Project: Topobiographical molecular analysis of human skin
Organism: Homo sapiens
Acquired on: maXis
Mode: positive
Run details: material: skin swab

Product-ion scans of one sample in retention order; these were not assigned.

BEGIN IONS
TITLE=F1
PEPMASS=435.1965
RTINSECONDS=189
107.050 999
133.109 337
139.050 467
149.100 311
151.039 298
160.080 337
172.898 298
189.012 324
192.065 350
213.050 324
218.133 350
257.078 311
263.094 441
267.157 311
310.836 350
316.156 337
319.161 337
326.231 415
377.709 441
382.261 908
392.178 389
400.269 415
END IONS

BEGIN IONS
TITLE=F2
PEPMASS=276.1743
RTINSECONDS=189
95.060 106
107.047 95
120.040 54
124.962 57
133.081 62
138.131 98
150.124 59
154.092 54
173.021 54
177.088 57
188.150 103
211.940 62
213.919 57
217.083 54
223.169 59
227.152 70
232.180 999
233.183 211
235.082 67
243.155 57
250.059 54
257.246 67
END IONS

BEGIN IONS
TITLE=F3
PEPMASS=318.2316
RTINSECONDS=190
97.064 78
107.051 119
109.064 78
109.103 122
130.057 84
133.104 100
134.068 94
149.059 119
150.061 175
189.164 284
190.167 184
207.175 240
208.173 94
227.126 100
236.201 134
252.206 103
264.156 84
264.185 115
282.206 999
283.209 162
300.214 175
301.160 115
END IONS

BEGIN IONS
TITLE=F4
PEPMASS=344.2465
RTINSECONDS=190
93.067 174
105.034 461
107.050 178
121.894 105
137.061 139
147.046 155
152.055 112
163.076 999
164.077 476
188.073 105
191.140 105
193.127 163
215.178 147
251.199 337
252.146 105
270.211 120
280.225 225
308.220 178
311.090 147
311.186 213
325.087 151
326.228 558
END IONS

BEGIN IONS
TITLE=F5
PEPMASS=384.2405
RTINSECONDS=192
99.049 282
111.119 306
121.914 270
173.081 270
183.155 435
189.168 282
193.086 294
201.131 270
205.131 705
210.158 282
214.143 294
217.024 294
230.162 282
283.148 329
292.206 353
309.235 317
343.100 282
347.167 341
363.148 294
367.164 341
382.197 623
382.218 999
END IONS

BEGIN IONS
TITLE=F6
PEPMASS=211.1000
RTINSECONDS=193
105.034 566
106.037 126
149.060 999
150.063 211
END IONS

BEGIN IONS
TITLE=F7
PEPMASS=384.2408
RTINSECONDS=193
119.053 421
123.049 421
125.027 390
149.063 406
176.060 359
183.146 843
199.083 375
205.135 609
215.098 359
224.096 359
238.106 343
252.204 343
269.000 359
270.136 390
277.142 390
280.222 359
282.126 437
284.187 343
295.206 359
297.153 515
364.247 421
382.219 999
END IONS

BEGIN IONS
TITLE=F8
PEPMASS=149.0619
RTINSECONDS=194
79.927 20
102.037 19
105.034 484
106.038 19
130.010 20
133.097 30
137.851 25
149.060 999
END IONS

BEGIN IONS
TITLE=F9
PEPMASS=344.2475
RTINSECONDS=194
105.034 317
109.102 165
121.100 131
135.114 86
163.074 999
164.078 117
167.089 86
173.086 86
174.079 96
181.048 127
199.061 127
209.147 86
215.183 165
230.059 96
233.204 93
251.196 152
265.175 107
307.152 103
308.215 127
324.214 169
326.229 255
342.235 110
END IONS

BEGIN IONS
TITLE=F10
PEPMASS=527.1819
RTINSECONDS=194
153.051 112
154.062 141
181.050 999
181.122 87
182.056 270
185.083 206
199.061 148
227.077 94
271.078 97
275.089 108
302.999 101
317.019 90
323.159 87
325.104 162
343.099 274
365.150 209
430.706 101
477.017 94
486.171 101
520.281 94
520.739 90
525.342 94
END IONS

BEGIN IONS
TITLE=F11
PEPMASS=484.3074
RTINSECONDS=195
110.075 116
124.088 68
174.074 66
205.092 68
233.103 58
269.096 71
273.069 58
281.115 58
335.125 58
338.175 68
348.101 71
362.807 68
371.179 58
378.149 58
384.167 63
403.169 68
427.094 61
447.261 66
481.247 78
481.288 76
482.271 111
484.301 999
END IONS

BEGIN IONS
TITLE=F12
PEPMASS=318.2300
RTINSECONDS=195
95.084 54
103.052 52
105.070 69
106.075 85
119.081 91
123.117 54
133.100 99
149.064 81
189.164 283
190.164 75
207.173 521
208.177 95
236.202 83
247.165 55
280.126 55
282.205 999
283.179 59
283.210 172
289.160 59
299.157 73
300.219 99
301.221 71
END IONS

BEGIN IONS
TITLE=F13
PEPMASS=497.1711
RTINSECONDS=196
110.100 84
141.058 84
151.039 999
152.045 100
153.050 210
154.062 184
169.049 207
185.077 394
186.088 87
209.116 94
253.070 104
271.134 97
275.093 114
279.138 107
293.108 87
295.081 224
297.148 137
302.099 87
313.091 297
348.108 87
469.206 87
479.143 90
END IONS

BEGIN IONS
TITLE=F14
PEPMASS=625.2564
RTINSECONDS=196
121.044 84
123.080 87
124.048 84
140.046 94
153.057 134
155.068 120
180.884 87
181.048 999
182.054 124
199.058 174
228.124 94
247.131 90
265.144 625
307.121 84
314.091 90
343.102 458
384.229 190
424.153 84
448.662 94
495.258 137
511.312 84
582.769 84
END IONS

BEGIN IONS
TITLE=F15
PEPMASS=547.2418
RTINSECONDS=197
92.060 47
95.053 56
144.057 52
205.050 52
217.077 80
227.131 60
239.113 56
305.135 87
319.077 52
334.204 56
337.101 188
363.193 52
365.134 95
400.202 70
407.200 54
427.690 52
448.275 58
470.978 52
500.498 50
526.991 105
532.934 60
547.234 999
END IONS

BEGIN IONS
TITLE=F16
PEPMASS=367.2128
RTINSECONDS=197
251.127 54
293.129 47
309.170 52
365.135 999
365.192 62
365.231 46
367.207 194
END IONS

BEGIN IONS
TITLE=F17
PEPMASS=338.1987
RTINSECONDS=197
115.077 628
120.048 657
122.101 628
130.064 657
139.077 685
150.085 713
151.036 713
162.063 771
173.080 657
179.124 657
180.070 799
181.053 657
193.088 885
206.064 713
222.078 685
226.098 685
267.043 657
299.045 999
307.180 713
313.204 742
322.113 685
336.183 742
END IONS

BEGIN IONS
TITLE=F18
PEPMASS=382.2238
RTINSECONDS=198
107.085 212
108.995 272
121.077 242
153.012 222
174.061 272
179.070 222
187.145 222
220.982 232
221.068 242
221.150 555
227.122 222
243.146 242
245.190 232
248.166 232
255.096 232
258.119 262
265.220 222
320.235 232
332.161 222
349.166 242
354.200 232
382.221 999
END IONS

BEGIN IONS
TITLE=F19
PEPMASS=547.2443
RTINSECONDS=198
116.957 372
127.090 406
140.101 440
188.076 406
206.093 372
251.162 542
265.058 389
270.129 372
290.111 406
293.167 389
310.163 423
319.947 508
337.104 999
433.226 440
435.265 389
445.085 440
454.701 440
469.175 406
478.720 406
527.001 389
528.298 440
539.273 440
END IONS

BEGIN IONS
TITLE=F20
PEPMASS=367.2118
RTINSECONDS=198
183.093 40
251.121 114
252.132 43
350.181 47
365.134 999
365.194 106
365.235 48
367.207 299
END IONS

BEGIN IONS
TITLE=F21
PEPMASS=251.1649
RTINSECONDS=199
109.103 79
125.058 82
134.095 90
137.128 93
143.073 75
155.103 93
157.068 93
159.068 90
159.123 82
171.107 79
173.086 82
203.107 79
211.139 90
213.157 82
216.854 90
220.087 93
229.113 82
234.137 86
236.112 75
249.108 90
249.140 168
251.162 999
END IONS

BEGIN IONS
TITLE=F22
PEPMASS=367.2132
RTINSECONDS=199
251.127 130
252.125 46
262.150 45
281.188 43
291.151 54
293.137 72
309.163 51
338.178 48
344.176 43
364.726 41
365.136 999
365.194 95
367.208 310
END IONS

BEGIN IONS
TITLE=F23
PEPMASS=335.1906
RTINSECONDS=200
103.054 372
106.036 356
113.064 372
130.062 372
131.075 542
131.895 390
133.092 356
136.026 474
143.077 474
149.057 372
150.063 999
176.074 762
190.025 440
193.097 406
213.128 457
222.068 372
257.171 372
257.257 372
279.102 390
297.170 372
311.141 440
333.172 390
END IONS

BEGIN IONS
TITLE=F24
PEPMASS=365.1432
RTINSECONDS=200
93.974 164
105.076 178
120.059 171
120.087 164
124.082 171
164.079 178
175.138 164
179.041 185
191.137 164
212.122 164
215.186 199
232.139 171
234.124 185
251.124 999
273.187 164
291.166 267
293.145 233
306.153 185
309.163 322
309.222 260
326.232 390
363.177 294
END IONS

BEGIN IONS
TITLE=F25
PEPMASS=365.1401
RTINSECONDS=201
109.061 24
127.074 26
139.044 28
140.012 24
149.095 27
157.063 26
167.069 28
169.084 26
183.138 26
184.135 24
185.077 26
208.056 27
233.073 28
251.129 76
252.204 26
293.129 27
308.188 26
324.186 28
326.240 38
329.160 30
363.169 42
365.135 999
END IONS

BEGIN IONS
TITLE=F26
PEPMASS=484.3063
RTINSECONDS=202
110.072 379
137.058 62
139.074 95
140.070 62
141.115 82
156.077 65
166.089 72
193.125 75
205.095 62
211.142 62
223.000 57
244.055 65
248.129 60
310.167 67
329.167 57
337.112 62
340.706 60
354.657 65
432.469 60
481.251 95
482.289 169
484.299 999
END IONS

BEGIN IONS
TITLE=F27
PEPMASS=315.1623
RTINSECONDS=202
103.056 94
105.033 361
108.055 75
149.060 613
149.139 70
150.063 121
151.007 78
153.069 94
154.072 83
177.089 107
211.073 394
218.118 72
223.173 88
225.091 228
237.092 129
241.085 96
255.102 83
266.128 75
279.137 999
280.143 305
297.145 185
298.151 94
END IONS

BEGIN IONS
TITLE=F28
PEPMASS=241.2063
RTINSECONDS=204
101.059 386
107.046 368
107.087 473
109.101 403
117.086 386
123.125 526
149.141 386
152.104 403
163.072 368
166.129 386
191.145 421
201.112 999
202.122 456
205.195 386
209.154 438
221.117 438
223.095 754
230.008 508
232.066 561
233.115 403
239.070 508
239.187 386
END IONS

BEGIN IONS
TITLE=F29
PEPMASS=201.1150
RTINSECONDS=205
92.974 45
99.995 35
101.060 422
111.014 37
111.044 818
112.108 44
116.976 44
120.039 47
129.055 541
130.057 67
137.098 34
147.065 35
147.115 39
155.107 40
157.088 37
159.090 39
159.113 45
167.111 69
170.138 34
180.072 45
183.101 187
201.112 999
END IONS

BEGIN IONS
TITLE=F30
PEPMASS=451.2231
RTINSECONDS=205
95.068 86
111.049 93
113.059 93
129.053 86
155.067 153
169.122 93
173.079 500
201.120 93
217.107 999
218.115 100
235.118 111
249.144 185
261.134 296
271.818 89
323.167 178
324.170 121
345.151 157
389.185 111
390.182 118
433.203 714
434.210 200
449.248 114
END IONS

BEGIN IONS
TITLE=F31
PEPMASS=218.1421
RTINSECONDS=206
99.043 82
101.059 188
105.031 78
111.043 191
119.083 85
127.036 65
129.054 147
137.098 65
147.050 112
148.074 78
160.994 75
166.162 85
170.011 72
183.098 68
196.075 95
201.112 999
202.115 297
203.131 89
209.075 78
END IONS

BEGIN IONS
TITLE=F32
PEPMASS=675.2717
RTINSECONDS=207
137.059 130
149.063 99
151.040 999
151.074 75
152.043 306
169.049 146
181.050 229
182.055 71
203.105 71
295.081 109
313.091 667
314.096 148
315.091 75
323.126 71
327.158 103
331.158 75
335.183 69
337.105 97
343.105 71
345.156 83
365.137 158
365.203 97
END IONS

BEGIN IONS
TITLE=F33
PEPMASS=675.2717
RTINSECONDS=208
125.057 60
137.061 111
151.038 999
152.042 147
156.053 56
169.050 388
219.109 82
295.081 167
313.092 637
314.093 213
327.160 181
337.106 207
344.160 66
365.137 245
415.240 58
435.185 64
449.240 60
453.184 70
471.135 54
524.653 54
651.416 58
654.551 58
END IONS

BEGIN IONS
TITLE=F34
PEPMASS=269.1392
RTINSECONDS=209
134.102 87
139.133 103
140.983 87
144.066 83
151.119 91
151.154 83
157.100 107
158.129 103
165.023 95
165.064 99
204.142 103
207.173 95
207.214 83
209.116 135
219.145 127
221.074 103
224.156 91
229.208 115
237.171 91
247.084 159
267.154 234
269.136 999
END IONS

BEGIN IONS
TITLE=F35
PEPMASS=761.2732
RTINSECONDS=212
107.050 91
115.058 94
140.046 129
181.050 999
181.084 91
182.053 143
190.055 115
199.057 140
265.108 150
275.077 94
315.089 154
331.108 133
343.098 328
344.246 105
384.156 101
401.155 377
401.206 115
402.166 101
418.162 119
435.232 108
725.240 115
743.244 98
END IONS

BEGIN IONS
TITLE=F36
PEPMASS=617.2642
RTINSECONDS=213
107.050 56
127.040 56
134.048 54
176.103 54
185.040 59
185.121 56
216.129 54
231.066 56
255.131 56
307.180 92
335.092 52
337.102 122
339.247 52
344.242 52
371.229 79
405.156 54
429.242 56
473.150 63
611.246 52
614.250 56
614.750 166
617.256 999
END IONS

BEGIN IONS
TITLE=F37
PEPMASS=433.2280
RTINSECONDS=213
107.050 453
117.070 137
131.048 261
149.060 117
157.067 134
159.075 141
166.080 104
173.054 124
173.097 198
187.110 493
189.132 158
227.104 161
237.088 158
307.168 999
308.173 386
349.179 416
350.182 111
361.179 396
362.188 121
363.189 117
379.188 131
380.182 101
END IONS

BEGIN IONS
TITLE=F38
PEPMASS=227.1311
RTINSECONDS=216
105.066 158
108.092 89
110.073 100
121.101 172
125.056 127
125.098 89
127.075 137
130.079 89
134.994 96
135.083 96
135.118 350
145.100 165
149.058 254
163.111 752
163.939 120
164.115 141
181.121 549
186.957 120
209.118 690
210.125 158
218.136 110
227.129 999
END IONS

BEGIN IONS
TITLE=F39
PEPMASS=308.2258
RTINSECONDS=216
96.093 319
122.058 736
123.066 494
136.076 999
137.093 297
148.076 286
150.082 275
153.030 286
163.090 264
163.128 329
165.113 264
171.099 286
178.122 275
192.139 637
218.154 329
247.077 351
282.143 319
283.085 264
285.174 264
290.087 264
290.210 384
291.194 340
END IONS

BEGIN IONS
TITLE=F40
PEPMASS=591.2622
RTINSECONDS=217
94.126 77
161.095 77
196.070 77
206.079 91
207.053 98
220.023 88
249.146 91
253.131 77
280.093 77
305.155 91
311.194 88
343.113 119
365.135 999
365.193 210
366.135 123
366.226 98
367.140 91
367.233 126
381.226 84
387.166 91
429.225 91
589.300 81
END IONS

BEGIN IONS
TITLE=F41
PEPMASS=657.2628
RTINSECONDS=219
96.958 70
133.063 177
138.056 65
153.054 123
155.118 80
181.049 999
182.053 133
233.110 116
238.081 73
241.067 75
284.123 65
296.187 63
315.167 99
319.193 77
321.151 87
322.160 65
332.132 77
337.107 77
339.155 94
343.102 387
344.110 165
358.302 65
END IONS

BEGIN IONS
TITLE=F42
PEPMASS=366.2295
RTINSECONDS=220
130.977 571
135.119 618
151.102 547
153.047 571
155.108 523
182.092 666
185.026 523
197.076 618
207.142 500
225.109 952
247.134 571
250.143 738
281.172 571
284.160 642
296.800 523
299.182 642
305.214 642
348.106 999
348.210 571
354.013 523
357.111 690
364.224 571
END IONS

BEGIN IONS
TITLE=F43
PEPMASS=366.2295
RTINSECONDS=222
123.052 65
123.080 48
169.135 50
183.100 54
185.113 52
195.098 500
196.102 164
197.108 56
202.056 52
204.080 54
233.073 50
243.098 75
262.139 94
267.155 69
274.935 54
278.079 50
303.064 56
304.145 54
315.707 52
332.204 50
348.207 50
366.224 999
END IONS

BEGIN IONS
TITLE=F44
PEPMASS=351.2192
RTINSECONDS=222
110.021 328
110.058 328
146.068 414
151.095 343
163.011 328
197.093 400
225.137 314
231.119 414
237.076 328
243.232 371
251.176 328
257.084 314
259.129 371
263.132 314
268.162 385
272.100 343
274.105 371
279.228 585
285.110 400
336.222 343
349.165 414
349.191 999
END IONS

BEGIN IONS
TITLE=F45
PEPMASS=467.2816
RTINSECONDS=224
91.055 74
95.049 99
118.005 85
119.087 85
121.041 145
133.081 74
155.113 81
175.151 88
192.073 74
219.130 81
223.092 92
228.097 99
268.149 74
272.208 81
282.042 78
289.149 85
292.197 74
357.114 95
395.251 81
464.302 88
465.253 166
467.276 999
END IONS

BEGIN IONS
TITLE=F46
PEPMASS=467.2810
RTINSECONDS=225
110.068 263
121.043 494
139.047 527
139.109 242
142.075 252
145.053 263
163.076 285
185.111 296
199.100 263
219.032 285
223.050 263
249.107 252
251.133 285
258.090 285
259.156 252
269.172 242
388.211 263
407.202 285
446.264 252
449.205 263
465.132 252
465.250 999
END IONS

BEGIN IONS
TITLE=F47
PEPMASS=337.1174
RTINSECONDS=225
102.111 123
105.074 86
109.068 86
109.103 86
152.047 106
171.057 90
176.076 94
193.016 86
219.100 86
223.067 90
231.086 115
255.115 123
285.144 90
285.190 98
290.174 98
293.139 82
311.182 98
312.679 86
319.225 98
329.066 82
334.982 98
335.183 999
END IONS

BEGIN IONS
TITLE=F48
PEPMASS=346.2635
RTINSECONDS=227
105.032 115
121.099 118
123.118 107
139.109 210
143.068 109
155.109 104
156.078 104
164.081 194
211.168 160
217.194 289
218.197 107
233.184 138
235.206 432
240.156 196
242.182 121
251.199 157
275.205 149
293.213 435
308.217 123
310.237 999
311.225 354
328.249 239
END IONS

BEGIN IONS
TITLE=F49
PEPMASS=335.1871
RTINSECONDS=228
105.033 518
106.036 731
130.064 446
131.838 393
134.072 482
147.113 464
149.059 964
150.064 999
151.065 428
154.060 393
177.128 410
178.993 410
195.091 553
196.193 410
206.047 482
222.075 642
241.144 446
263.149 446
294.151 410
313.189 410
332.843 410
333.143 642
END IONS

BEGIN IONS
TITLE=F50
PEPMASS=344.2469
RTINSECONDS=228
105.033 327
106.038 108
131.085 69
135.118 83
137.130 69
163.075 999
164.076 117
215.181 169
233.189 162
251.200 485
252.201 172
269.214 79
280.227 127
293.212 129
308.221 282
309.228 77
310.235 227
311.219 112
326.231 616
327.237 249
328.239 72
344.245 95
END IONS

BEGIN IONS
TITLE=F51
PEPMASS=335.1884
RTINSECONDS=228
103.052 83
130.065 191
147.114 104
149.062 145
150.062 245
165.125 91
167.070 116
184.091 95
188.098 133
223.166 87
225.035 95
235.062 91
235.139 108
251.066 87
262.221 116
269.078 91
279.230 95
290.168 95
297.224 112
315.216 91
317.178 153
335.184 999
END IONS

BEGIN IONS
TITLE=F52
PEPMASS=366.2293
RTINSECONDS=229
123.044 49
129.088 54
147.012 51
149.139 56
170.078 56
177.093 45
184.016 65
195.101 91
219.139 54
239.088 51
243.173 62
277.152 51
317.198 47
328.248 49
330.138 58
331.234 51
348.202 51
349.233 51
360.685 54
363.167 51
364.215 47
366.225 999
END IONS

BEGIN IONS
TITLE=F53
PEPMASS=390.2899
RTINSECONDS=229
107.085 102
109.100 73
110.072 69
145.104 76
155.108 90
164.151 76
205.153 64
214.143 66
242.181 71
243.213 76
261.220 308
268.185 69
279.230 746
280.232 99
297.239 139
308.259 135
336.252 736
337.255 171
354.263 999
355.269 237
356.268 71
372.276 119
END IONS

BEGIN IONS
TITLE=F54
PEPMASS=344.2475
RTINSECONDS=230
105.034 377
106.038 93
123.078 125
131.085 106
163.075 999
164.077 100
169.123 106
173.097 84
196.128 84
213.082 90
215.179 184
230.162 100
235.203 125
251.198 405
252.203 121
280.227 199
293.213 128
308.217 121
309.225 106
326.231 330
327.238 90
344.246 100
END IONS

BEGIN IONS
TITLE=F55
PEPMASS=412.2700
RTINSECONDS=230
217.083 999
218.085 110
412.268 118
END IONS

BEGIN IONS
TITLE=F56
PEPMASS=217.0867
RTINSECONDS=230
105.033 98
107.083 68
125.094 54
135.112 52
143.111 57
143.997 57
149.097 71
153.093 62
153.131 114
163.146 52
173.073 57
180.003 98
197.009 65
199.094 71
199.134 98
201.128 52
202.014 52
204.051 54
208.093 62
215.089 52
215.123 98
217.084 999
END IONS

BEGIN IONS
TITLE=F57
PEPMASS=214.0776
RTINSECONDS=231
80.030 103
105.034 586
106.037 157
108.092 80
123.042 260
124.050 80
124.086 92
125.056 88
133.106 84
136.124 126
141.086 84
151.068 88
171.070 103
177.093 168
177.160 80
178.094 111
179.090 80
189.045 88
195.100 999
196.107 234
197.012 92
212.125 84
END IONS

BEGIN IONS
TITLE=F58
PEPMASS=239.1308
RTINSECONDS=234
95.089 58
104.917 49
105.034 484
110.098 66
123.040 51
132.973 58
146.063 46
149.034 53
153.030 58
159.992 58
163.075 999
163.138 46
164.080 156
165.085 66
179.102 66
198.074 61
209.061 58
217.092 68
223.204 53
228.151 53
234.164 51
237.199 58
END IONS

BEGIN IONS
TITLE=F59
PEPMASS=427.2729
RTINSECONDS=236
109.072 487
111.041 463
145.106 463
167.104 585
171.106 487
178.982 560
183.103 634
197.018 487
209.114 999
223.175 487
237.115 731
274.177 536
293.170 487
295.110 634
363.159 487
368.266 585
391.261 609
411.190 560
417.223 512
424.249 683
425.193 536
425.250 828
END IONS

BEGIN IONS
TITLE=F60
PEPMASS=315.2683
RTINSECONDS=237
105.031 248
143.099 71
149.061 999
150.063 47
164.069 62
185.140 84
196.053 65
212.200 682
213.208 105
215.162 78
219.177 74
222.101 59
241.088 71
254.182 68
277.185 59
279.171 78
279.195 62
293.187 62
298.203 71
299.231 59
313.159 555
END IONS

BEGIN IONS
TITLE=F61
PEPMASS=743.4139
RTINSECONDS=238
121.063 71
125.000 77
135.119 71
163.056 114
219.197 105
251.141 71
260.032 71
339.125 108
383.278 413
384.280 108
401.288 999
402.290 230
419.298 256
432.171 71
462.237 91
488.278 80
501.789 77
563.344 102
581.346 100
591.001 85
612.196 97
743.407 77
END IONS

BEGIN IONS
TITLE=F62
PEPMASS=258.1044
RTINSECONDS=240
105.034 637
160.988 67
163.076 999
164.078 107
165.079 58
178.999 42
239.128 463
240.132 123
END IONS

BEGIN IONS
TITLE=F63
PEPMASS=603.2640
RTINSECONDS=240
112.990 55
153.049 51
193.124 53
226.855 64
239.153 51
261.108 325
262.111 123
319.193 60
342.709 66
365.135 999
366.138 338
367.140 51
367.207 119
398.115 51
400.204 66
429.229 53
445.270 66
507.103 51
543.326 62
600.552 70
601.230 77
601.674 51
END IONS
